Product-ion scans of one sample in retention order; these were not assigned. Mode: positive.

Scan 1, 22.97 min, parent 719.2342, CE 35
TOP, > 70 %: 440.3024 / 473.1295 / 510.7003 / 515.2507 / 552.9731 / 586.9739
HIGH, 30–70 %: 306.1531 / 619.2582
MID, 10–30 %: 317.9730 / 395.4194 / 551.3893

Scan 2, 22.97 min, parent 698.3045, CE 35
TOP, > 70 %: 583.1545
HIGH, 30–70 %: 566.0223 / 589.5099 / 599.1667
MID, 10–30 %: 471.2165 / 536.1359

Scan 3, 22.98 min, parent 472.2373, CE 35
TOP, > 70 %: 263.9543 / 368.0832
HIGH, 30–70 %: 294.9617 / 454.3817
MID, 10–30 %: 174.2143 / 258.9685 / 302.1214 / 339.8802 / 360.3636 / 395.2356 / 425.2025 / 428.1826
LOW, ≤ 10 %: 231.0822 / 251.1452 / 258.0445 / 261.0409 / 274.0264 / 290.0047 / 325.2938 / 346.2922 / 369.0130 / 383.3198 / 387.0995 / 406.1177 / 407.9460 / 426.1081 / 436.2400 / 455.1661

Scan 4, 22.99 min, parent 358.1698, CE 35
TOP, > 70 %: 294.8576
MID, 10–30 %: 208.8555 / 258.8152
LOW, ≤ 10 %: 114.9793 / 133.0144 / 144.8916 / 150.1912 / 151.1118 / 162.9413 / 179.1139 / 226.0438 / 240.9095 / 258.1528 / 276.9433 / 293.3565 / 312.8291

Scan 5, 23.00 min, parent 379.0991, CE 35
TOP, > 70 %: 361.1319
HIGH, 30–70 %: 181.0232 / 246.9312
MID, 10–30 %: 137.0172 / 231.1664 / 256.1177 / 260.9620 / 271.2776 / 289.1606 / 302.8586 / 321.0645 / 323.2658 / 324.7168 / 332.0804 / 333.1511 / 343.2560 / 349.2394 / 351.0865 / 360.2940 / 373.0625
LOW, ≤ 10 %: 215.0768 / 243.0969 / 264.7243 / 277.2710 / 278.8208 / 315.2012 / 331.1004 / 350.2293

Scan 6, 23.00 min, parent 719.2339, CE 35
TOP, > 70 %: 590.3528
HIGH, 30–70 %: 458.1924 / 513.2894 / 537.2225
MID, 10–30 %: 527.3542 / 529.2856 / 557.0828

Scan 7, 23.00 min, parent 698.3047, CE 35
TOP, > 70 %: 652.0656
HIGH, 30–70 %: 358.1501 / 464.2037 / 488.2906 / 566.0693 / 636.4279
MID, 10–30 %: 379.0106 / 620.6693 / 637.3322

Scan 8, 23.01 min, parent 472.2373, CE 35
TOP, > 70 %: 264.1134 / 367.9740
HIGH, 30–70 %: 295.0817 / 426.2187
MID, 10–30 %: 258.7933 / 302.0739 / 339.7955 / 394.9970 / 454.0913
LOW, ≤ 10 %: 134.0066 / 174.1200 / 204.0916 / 218.2477 / 251.0226 / 252.0896 / 294.0464 / 323.2478 / 325.0828 / 339.1197 / 343.3685 / 345.0008 / 360.3202 / 406.3147 / 408.2804 / 425.1892 / 426.9985 / 442.1246 / 453.0732

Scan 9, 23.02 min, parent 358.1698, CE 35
TOP, > 70 %: 294.8199
HIGH, 30–70 %: 258.7320 / 340.6590
MID, 10–30 %: 208.7587
LOW, ≤ 10 %: 114.8912 / 132.9581 / 150.0747 / 151.0594 / 162.8856 / 225.9469 / 240.9915 / 276.9821 / 293.2905 / 339.1966

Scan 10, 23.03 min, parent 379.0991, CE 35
TOP, > 70 %: 247.0395 / 261.0245 / 361.1068
HIGH, 30–70 %: 332.1387
MID, 10–30 %: 158.9525 / 166.1581 / 180.9790 / 182.0201 / 241.0427 / 243.1493 / 278.2137 / 279.0198 / 289.1194 / 333.1087 / 346.9160 / 369.6996
LOW, ≤ 10 %: 138.0530 / 189.2163 / 211.1403 / 272.9139 / 277.0704 / 291.0941 / 314.8099 / 320.0524 / 349.1548 / 350.1717 / 356.0912 / 365.4084

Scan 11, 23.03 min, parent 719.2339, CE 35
TOP, > 70 %: 395.1469 / 530.0777 / 534.4306
HIGH, 30–70 %: 379.1693 / 548.7341
MID, 10–30 %: 557.0384 / 701.6429
LOW, ≤ 10 %: 306.1039 / 621.1437

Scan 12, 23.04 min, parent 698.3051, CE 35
TOP, > 70 %: 508.1328 / 577.2752 / 674.5715
HIGH, 30–70 %: 530.2728 / 580.3222 / 679.3539
MID, 10–30 %: 344.2545 / 369.0258 / 446.1046 / 476.8433 / 527.2227

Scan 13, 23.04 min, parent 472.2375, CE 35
TOP, > 70 %: 264.0774 / 368.0621
HIGH, 30–70 %: 294.9536 / 426.1717
MID, 10–30 %: 258.8272 / 294.3416 / 324.1422 / 339.8403 / 360.2045 / 367.4403 / 395.2036 / 425.1855 / 453.3240 / 454.1645
LOW, ≤ 10 %: 235.9550 / 277.2814 / 278.1342 / 280.0368 / 302.3082 / 306.3510 / 369.0895 / 375.0712 / 376.9809 / 380.0454 / 427.2497 / 436.2029 / 455.2526 / 462.5476

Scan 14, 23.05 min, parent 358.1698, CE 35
TOP, > 70 %: 295.0860 / 340.7439
HIGH, 30–70 %: 258.7610
MID, 10–30 %: 151.0916 / 208.8063
LOW, ≤ 10 %: 114.9375 / 126.9625 / 132.8799 / 150.0968 / 162.8705 / 226.0011 / 257.1508 / 258.0057 / 277.1433 / 313.3095 / 339.1219 / 339.7759

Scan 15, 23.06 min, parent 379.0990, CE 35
TOP, > 70 %: 361.1075
HIGH, 30–70 %: 137.0136 / 247.0327 / 289.1570
MID, 10–30 %: 229.8871 / 261.0104 / 278.7298 / 283.9203 / 287.9011 / 297.0158 / 321.2906 / 325.0529 / 333.0139 / 334.2374 / 341.9226 / 348.7896 / 360.2364
LOW, ≤ 10 %: 138.0576 / 210.1109 / 217.1548 / 231.2597 / 234.9421 / 262.2836 / 276.1036 / 318.8812 / 322.3171 / 335.1744 / 366.6929

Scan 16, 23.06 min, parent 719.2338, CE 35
TOP, > 70 %: 590.1175
HIGH, 30–70 %: 570.2728 / 701.1151
MID, 10–30 %: 277.8061

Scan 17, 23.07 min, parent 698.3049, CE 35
TOP, > 70 %: 533.9885
HIGH, 30–70 %: 527.7455 / 528.5034 / 566.3327 / 588.2250 / 652.3088 / 680.8829
MID, 10–30 %: 294.9507 / 469.2496 / 518.5749 / 535.4024 / 580.0421

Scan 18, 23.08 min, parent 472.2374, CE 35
TOP, > 70 %: 264.1219
HIGH, 30–70 %: 368.0484
MID, 10–30 %: 241.0629 / 258.8842 / 295.0334 / 301.9559 / 360.4188 / 395.1472 / 425.9817 / 454.3371
LOW, ≤ 10 %: 174.0354 / 202.8560 / 221.1293 / 231.1665 / 251.2162 / 257.7632 / 276.9893 / 300.3750 / 302.9096 / 325.3337 / 340.0256 / 357.2415 / 374.4407 / 380.1499 / 424.9456 / 430.4796 / 440.0387 / 463.0034

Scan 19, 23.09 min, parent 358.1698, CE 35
TOP, > 70 %: 295.0639
HIGH, 30–70 %: 258.8079 / 340.7406
MID, 10–30 %: 151.0538 / 208.8853 / 294.3130 / 339.9370
LOW, ≤ 10 %: 115.0236 / 133.0004 / 150.0843 / 162.8840 / 178.2124 / 178.8426 / 226.0936 / 240.8663 / 258.0200 / 276.8917 / 312.9565

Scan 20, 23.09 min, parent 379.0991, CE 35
TOP, > 70 %: 361.1453
HIGH, 30–70 %: 181.0018 / 247.1703 / 360.2837
MID, 10–30 %: 137.1436 / 255.1771 / 261.0806 / 277.2434 / 286.0067 / 320.9711 / 330.7819 / 331.9473 / 333.1677 / 334.9143
LOW, ≤ 10 %: 150.8255 / 198.8152 / 229.0345 / 276.1777 / 283.0438 / 289.1940 / 290.1741 / 296.9776 / 312.1366 / 319.0400 / 338.0258 / 343.3193 / 349.9839 / 351.1749

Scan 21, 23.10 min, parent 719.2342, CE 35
TOP, > 70 %: 556.5452 / 677.8268
HIGH, 30–70 %: 244.9747 / 302.9909 / 465.2592 / 505.3864 / 572.2916 / 634.8247 / 665.4102 / 700.7219
MID, 10–30 %: 527.1457 / 587.0584 / 626.9409

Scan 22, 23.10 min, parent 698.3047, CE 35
TOP, > 70 %: 527.2711 / 606.6478
HIGH, 30–70 %: 433.2759 / 507.7906 / 586.4785
MID, 10–30 %: 446.0908 / 463.0198 / 564.2889 / 593.5381 / 679.9626 / 680.6096
LOW, ≤ 10 %: 599.9825

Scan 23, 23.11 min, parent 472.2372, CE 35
TOP, > 70 %: 264.0336
HIGH, 30–70 %: 295.0436 / 367.9514 / 395.1492
MID, 10–30 %: 258.7973 / 425.0698 / 426.1423 / 442.2791 / 453.7216 / 454.4785
LOW, ≤ 10 %: 174.0597 / 241.1383 / 243.1835 / 250.9791 / 257.8889 / 309.2956 / 310.2377 / 340.3470 / 344.8990 / 354.2032 / 360.2218 / 361.1113 / 368.6777 / 379.8645 / 400.3395 / 428.2828 / 451.7478 / 455.2608

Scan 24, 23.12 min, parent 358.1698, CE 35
TOP, > 70 %: 294.8161
HIGH, 30–70 %: 340.7228
MID, 10–30 %: 151.0758 / 208.8983 / 258.8054
LOW, ≤ 10 %: 115.0248 / 133.0503 / 149.9995 / 162.9229 / 178.7856 / 226.0510 / 240.8865 / 258.0368 / 276.8970 / 312.9018 / 339.1565 / 339.7881

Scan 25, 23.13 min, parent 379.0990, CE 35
TOP, > 70 %: 361.0456
MID, 10–30 %: 136.9603 / 181.1051 / 247.0683 / 261.0546 / 287.2248 / 351.2296 / 369.1064
LOW, ≤ 10 %: 137.8227 / 163.1335 / 217.0768 / 230.2674 / 231.0156 / 243.1620 / 276.0006 / 285.2105 / 286.2777 / 288.0718 / 289.1684 / 307.2664 / 321.1319 / 333.3488 / 336.2355 / 343.0145 / 343.9478 / 345.2170 / 348.9333 / 362.2416

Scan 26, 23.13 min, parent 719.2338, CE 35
TOP, > 70 %: 305.1130 / 580.3721 / 601.4994 / 620.8014 / 675.4734
HIGH, 30–70 %: 367.2884 / 379.2734 / 421.6669 / 476.6914 / 516.2394 / 526.7833 / 541.0882 / 565.9637 / 692.3967
MID, 10–30 %: 296.2046 / 423.0885 / 701.4604

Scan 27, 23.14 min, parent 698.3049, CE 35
TOP, > 70 %: 431.7856 / 563.9564 / 680.4869
HIGH, 30–70 %: 579.9020
MID, 10–30 %: 487.1223 / 518.2449 / 535.4479

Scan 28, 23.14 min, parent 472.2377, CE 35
TOP, > 70 %: 368.1019
HIGH, 30–70 %: 263.7104 / 264.3326 / 294.7833 / 454.0398
MID, 10–30 %: 245.2631 / 313.1572 / 324.8846 / 339.8007 / 360.3471 / 368.8474 / 380.0428 / 426.1680 / 434.7977
LOW, ≤ 10 %: 163.1167 / 174.2032 / 220.9396 / 258.9563 / 274.0380 / 322.8612 / 345.0874 / 356.9931 / 367.1933 / 371.3801 / 382.1385 / 406.3380 / 425.0906 / 427.5213

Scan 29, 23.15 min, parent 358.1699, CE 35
TOP, > 70 %: 294.9505
HIGH, 30–70 %: 258.8572 / 340.6951
MID, 10–30 %: 151.0940 / 208.9551 / 294.2447
LOW, ≤ 10 %: 114.9712 / 126.8621 / 132.9160 / 144.9053 / 150.0972 / 162.8182 / 178.9303 / 208.2625 / 226.1187 / 240.9753 / 258.1441 / 277.0122 / 292.8342 / 312.9894 / 314.3453 / 338.8693

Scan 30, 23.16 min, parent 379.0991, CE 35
TOP, > 70 %: 361.2326
HIGH, 30–70 %: 247.0242
MID, 10–30 %: 137.1007 / 179.9495 / 181.0291 / 231.0091 / 261.0209 / 276.1615 / 277.0136 / 278.8639 / 296.8566 / 304.2676 / 335.2130 / 342.2665 / 343.3396 / 351.3081
LOW, ≤ 10 %: 215.0732 / 234.7299 / 256.8416 / 264.8481 / 271.8537 / 275.0813 / 288.9955 / 305.3147 / 313.1523 / 325.0753 / 332.2041 / 349.4243

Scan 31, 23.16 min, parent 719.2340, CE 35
TOP, > 70 %: 405.1913 / 537.4052
HIGH, 30–70 %: 394.7879 / 481.2306 / 511.2100 / 619.0731
MID, 10–30 %: 349.1537 / 363.0380 / 421.9271 / 510.4888

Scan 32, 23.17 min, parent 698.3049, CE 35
TOP, > 70 %: 567.5475 / 579.8417 / 639.5323
HIGH, 30–70 %: 207.1125 / 327.8614 / 358.2459 / 501.4861 / 507.2619 / 555.8974 / 670.1634
MID, 10–30 %: 198.9929 / 487.8433 / 536.0546 / 550.2071 / 600.2965 / 607.9537 / 649.6121 / 652.1384 / 655.2007

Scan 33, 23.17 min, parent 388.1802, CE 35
TOP, > 70 %: 208.7954
HIGH, 30–70 %: 162.9159 / 324.8808
MID, 10–30 %: 144.9376 / 370.7581
LOW, ≤ 10 %: 126.9524 / 136.0138 / 203.1962 / 252.0718 / 289.0450 / 369.2174 / 370.0090

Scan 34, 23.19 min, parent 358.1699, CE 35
TOP, > 70 %: 294.9137
HIGH, 30–70 %: 258.8308
MID, 10–30 %: 151.0742 / 208.8516 / 294.2676
LOW, ≤ 10 %: 114.9016 / 132.8881 / 144.8175 / 149.9622 / 163.0225 / 223.1064 / 226.0942 / 240.9445 / 257.9421 / 276.8689 / 313.1379 / 339.3279

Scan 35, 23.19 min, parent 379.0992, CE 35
TOP, > 70 %: 361.0016
HIGH, 30–70 %: 247.0709
MID, 10–30 %: 137.1362 / 180.9297 / 216.2651 / 231.0434 / 235.1242 / 261.1129 / 272.1415 / 274.1525 / 278.9243 / 279.9885 / 285.0738 / 289.3478 / 293.0828 / 307.2082 / 333.1593 / 333.8429 / 336.7812 / 351.1561 / 362.0536 / 369.3468
LOW, ≤ 10 %: 148.8454 / 181.8043 / 275.9763 / 277.0018 / 301.1376 / 332.1079

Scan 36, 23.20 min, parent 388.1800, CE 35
TOP, > 70 %: 208.8613
HIGH, 30–70 %: 162.9228 / 324.9131
MID, 10–30 %: 144.8928 / 370.7672
LOW, ≤ 10 %: 126.9788 / 135.9092 / 202.9188 / 252.1425 / 259.2147 / 369.3357 / 370.0345

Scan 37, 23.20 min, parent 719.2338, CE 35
TOP, > 70 %: 349.4167 / 701.3732
HIGH, 30–70 %: 394.7350 / 587.1586 / 706.8625
MID, 10–30 %: 482.0877 / 585.3010

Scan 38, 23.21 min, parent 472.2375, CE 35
TOP, > 70 %: 264.2583 / 368.2394
HIGH, 30–70 %: 454.2055
MID, 10–30 %: 240.9254 / 258.7218 / 293.3556 / 295.1960 / 308.2284 / 322.9313 / 339.6661 / 376.1342 / 394.4282 / 395.0794 / 425.0447 / 426.1929 / 428.1708 / 435.9964 / 455.1953
LOW, ≤ 10 %: 156.0179 / 174.0817 / 205.1418 / 291.1633 / 302.2316 / 353.2123 / 354.0753 / 361.0033 / 418.4574 / 453.2806

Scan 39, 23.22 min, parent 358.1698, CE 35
TOP, > 70 %: 295.0930
HIGH, 30–70 %: 258.8427 / 340.3531 / 340.9583
MID, 10–30 %: 151.0742
LOW, ≤ 10 %: 106.0544 / 114.9329 / 126.9069 / 132.9192 / 144.9017 / 150.0554 / 162.8942 / 178.9111 / 208.9391 / 225.9763 / 228.9675 / 240.9271 / 258.1711 / 277.0108 / 313.1234 / 314.2345 / 315.3627 / 338.7674 / 339.6892

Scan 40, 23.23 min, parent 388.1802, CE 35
TOP, > 70 %: 208.8401
HIGH, 30–70 %: 162.8414 / 324.9181
MID, 10–30 %: 144.9793 / 370.3723 / 371.0127
LOW, ≤ 10 %: 126.9331 / 208.2231 / 252.1590 / 259.1681 / 288.9050 / 378.2321 / 379.8958

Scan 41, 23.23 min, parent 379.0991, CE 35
TOP, > 70 %: 361.2250
HIGH, 30–70 %: 180.8659 / 247.0379 / 261.0023
MID, 10–30 %: 136.9177 / 265.0186 / 271.2064 / 276.0424 / 277.1966 / 287.8972 / 288.8801 / 290.2980 / 297.0363 / 317.3685 / 318.8917 / 321.7726 / 332.9269 / 334.0672 / 336.2881 / 343.3024 / 369.2021
LOW, ≤ 10 %: 231.0983 / 233.0433 / 259.2170 / 279.0654 / 304.2808 / 307.0565 / 332.1567

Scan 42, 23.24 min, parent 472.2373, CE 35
TOP, > 70 %: 264.0309
MID, 10–30 %: 367.9435 / 426.3038 / 454.3686
LOW, ≤ 10 %: 204.2107 / 220.9647 / 226.1196 / 244.0474 / 245.1135 / 251.1759 / 259.0397 / 274.3062 / 278.2745 / 295.1186 / 296.1229 / 301.9922 / 309.3329 / 340.6934 / 350.0685 / 380.0112 / 384.4176 / 395.1193 / 409.2324 / 412.9389 / 425.0716 / 427.1143 / 453.3628 / 455.0840

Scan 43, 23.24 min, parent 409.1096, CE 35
TOP, > 70 %: 391.2078
HIGH, 30–70 %: 211.1259 / 291.1479 / 363.2896
MID, 10–30 %: 132.0623 / 212.0894 / 247.0993 / 286.3361 / 304.1072 / 307.2036 / 318.9626 / 349.0907 / 353.1036 / 390.3947
LOW, ≤ 10 %: 228.2017 / 269.3198 / 275.2639 / 277.8389 / 338.9072 / 342.0186 / 347.3096 / 359.2508 / 368.0508 / 372.7295 / 374.1819 / 380.0891 / 381.4679 / 394.1293

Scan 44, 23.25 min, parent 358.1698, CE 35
TOP, > 70 %: 295.0064
HIGH, 30–70 %: 258.8265 / 340.6664
MID, 10–30 %: 151.0471 / 208.8080 / 258.1168 / 294.2510
LOW, ≤ 10 %: 114.9681 / 132.9454 / 150.1899 / 162.9961 / 178.8102 / 225.9618 / 229.0515 / 240.9908 / 313.1445 / 317.2352

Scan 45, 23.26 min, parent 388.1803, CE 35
TOP, > 70 %: 208.9593
HIGH, 30–70 %: 162.9209 / 325.0101
MID, 10–30 %: 144.9250 / 370.6952
LOW, ≤ 10 %: 127.0958 / 238.7354 / 247.2684 / 253.2292 / 270.8787 / 366.9174 / 369.3225

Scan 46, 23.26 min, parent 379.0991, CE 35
TOP, > 70 %: 361.0178
HIGH, 30–70 %: 136.9961 / 180.9409 / 360.2422
MID, 10–30 %: 231.0855 / 260.9587 / 272.1370 / 275.9825 / 278.8742 / 289.0184 / 331.9948 / 332.9147 / 335.2401 / 351.1454 / 361.8254
LOW, ≤ 10 %: 216.9583 / 247.1204 / 274.8506 / 282.9326 / 307.2897 / 312.1228 / 313.2540 / 317.1758 / 321.1524 / 327.0374 / 334.3823 / 337.2985 / 359.3624

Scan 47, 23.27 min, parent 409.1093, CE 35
TOP, > 70 %: 391.2649
HIGH, 30–70 %: 363.1378
MID, 10–30 %: 211.1009 / 277.1443 / 280.2109 / 291.1612 / 308.7569 / 346.9878 / 373.1448 / 402.2256
LOW, ≤ 10 %: 204.9925 / 211.9595 / 246.1293 / 247.0697 / 272.1549 / 275.1432 / 278.0255 / 302.0066 / 307.1651 / 317.2769 / 319.1867 / 328.1989 / 345.2028 / 349.4031 / 364.0574 / 365.1711 / 380.8973 / 392.2093

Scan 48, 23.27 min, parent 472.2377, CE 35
TOP, > 70 %: 264.1611
MID, 10–30 %: 295.2578 / 339.9703 / 367.8362 / 426.1956
LOW, ≤ 10 %: 163.0964 / 174.1082 / 211.1789 / 221.1362 / 240.9983 / 245.1547 / 251.1146 / 258.3103 / 259.0964 / 310.0338 / 339.2149 / 346.4218 / 383.9378 / 395.1634 / 411.1715 / 418.3781 / 422.9176 / 424.8546 / 428.1673 / 436.4907 / 450.3527 / 453.2423 / 453.9337

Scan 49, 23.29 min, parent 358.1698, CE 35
TOP, > 70 %: 294.9669
HIGH, 30–70 %: 258.9738
MID, 10–30 %: 150.9854 / 208.8335 / 258.1227 / 294.2270
LOW, ≤ 10 %: 106.0912 / 114.9624 / 126.9035 / 133.0459 / 163.0403 / 195.8675 / 222.9438 / 226.1422 / 229.0833 / 240.9356 / 312.3574 / 313.2053

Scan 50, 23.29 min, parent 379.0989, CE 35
TOP, > 70 %: 360.8793
MID, 10–30 %: 136.9681 / 180.9336 / 230.9808 / 247.1073 / 275.9806 / 279.7403 / 290.0699 / 333.1198 / 369.4118
LOW, ≤ 10 %: 182.0594 / 201.0943 / 215.7563 / 217.2480 / 242.9064 / 260.1812 / 260.9420 / 272.1672 / 303.0845 / 311.2732 / 313.1360 / 314.1329 / 317.3408 / 321.9456 / 336.1303 / 343.2915 / 356.0498 / 363.4195

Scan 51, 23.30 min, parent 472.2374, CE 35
TOP, > 70 %: 264.1741
MID, 10–30 %: 274.0298 / 294.9873 / 339.9136 / 367.9581 / 451.9503 / 454.2673
LOW, ≤ 10 %: 169.8101 / 173.9920 / 220.9385 / 252.1852 / 258.1468 / 259.0716 / 294.1718 / 298.2172 / 322.9539 / 341.0624 / 354.2705 / 359.7432 / 383.9604 / 392.3864 / 395.9529 / 407.1330 / 407.9674 / 412.3562 / 426.3050 / 428.1702 / 455.0172

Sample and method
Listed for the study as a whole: Petroselinum crispum, blank sample
Acquired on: LTQ-FT (Thermo Fisher Scientific)
Run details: tissue: shoot; cultivar: Paramount; organism: Petroselinum crispum; treatment: cultivation shelf grown, 34S labeled
Title: LC-MS analysis of parsley
Repository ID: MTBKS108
